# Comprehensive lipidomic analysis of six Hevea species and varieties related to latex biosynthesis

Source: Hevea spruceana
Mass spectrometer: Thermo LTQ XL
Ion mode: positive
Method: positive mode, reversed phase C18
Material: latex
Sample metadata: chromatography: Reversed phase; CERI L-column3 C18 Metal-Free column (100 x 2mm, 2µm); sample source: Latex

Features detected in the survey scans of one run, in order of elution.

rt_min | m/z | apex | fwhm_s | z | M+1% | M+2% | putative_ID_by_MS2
28.18 | 852.8 | 3.4e4 | 20 | 1 | 62 | - |
28.18 | 497.2 | 1.4e4 | 266 | - | - | - |
28.18 | 922.8 | 1.0e4 | 61 | - | - | - |
28.18 | 1034.9 | 8.4e3 | 28 | - | - | - |
28.24 | 904.8 | 7.2e4 | 16 | 1 | 56 | - | TG 54:2, C57H106O6 [M+NH4]+
28.24 | 878.8 | 6.4e4 | 16 | 1 | 66 | - | TG 52:1, C55H104O6 [M+NH4]+
28.24 | 791.2 | 3.6e4 | 324 | - | - | - |
28.24 | 932.9 | 2.6e4 | 16 | 1 | 56 | - |
28.24 | 1493.2 | 1.4e4 | 28 | 1 | 91 | - |
28.24 | 579.5 | 1.0e4 | 36 | - | - | - |
28.31 | 1227.1 | 5.3e4 | 12 | 1 | 71 | - |
28.31 | 371.1 | 1.3e4 | 263 | - | - | - |
28.31 | 866.8 | 9.3e3 | 53 | - | - | - |
28.38 | 715.2 | 2.5e4 | 417 | - | - | - |
28.38 | 1255.1 | 1.3e4 | 16 | - | - | - |
28.51 | 883.3 | 3.6e4 | 166 | - | - | - |
28.51 | 950.8 | 3.0e4 | 24 | 1 | 65 | - |
28.51 | 807.2 | 2.6e4 | 263 | 1 | 61 | - |
28.51 | 281.1 | 7.4e3 | 61 | - | - | - |
28.58 | 906.8 | 3.8e4 | 16 | 1 | 57 | - | TG 54:1, C57H108O6 [M+NH4]+
28.58 | 880.8 | 2.4e4 | 20 | 1 | 56 | - |
28.58 | 934.9 | 1.7e4 | 24 | - | - | - |
28.65 | 1003.3 | 4.4e4 | 206 | - | - | - |
28.65 | 223.1 | 9.4e3 | 109 | - | - | - |
28.65 | 976.3 | 8.6e3 | 105 | - | - | - |
28.65 | 894.8 | 8.1e3 | 20 | 1 | 61 | - |
28.65 | 341.1 | 7.1e3 | 32 | - | - | - |
28.72 | 1295.1 | 5.3e4 | 16 | 1 | 110 | - |
28.72 | 1323.2 | 1.2e4 | 16 | 1 | 120 | - |
28.72 | 1260.4 | 8.3e3 | 16 | - | - | - |
28.85 | 1004.3 | 2.9e4 | 117 | 1 | 47 | - |
28.85 | 978.9 | 2.3e4 | 24 | 1 | 69 | - |
28.85 | 1325.2 | 1.9e4 | 16 | 1 | 105 | - |
28.85 | 908.9 | 1.7e4 | 36 | 1 | 81 | - |
28.85 | 1080.3 | 1.3e4 | 210 | - | - | - |
28.85 | 355.1 | 1.3e4 | 101 | - | - | - |
28.85 | 221.1 | 7.9e3 | 93 | - | - | - |
28.92 | 927.2 | 1.7e4 | 206 | 1 | 22 | - |
28.92 | 745.3 | 1.1e4 | 202 | - | - | - |
28.92 | 1335.9 | 1.1e4 | 16 | - | - | - |
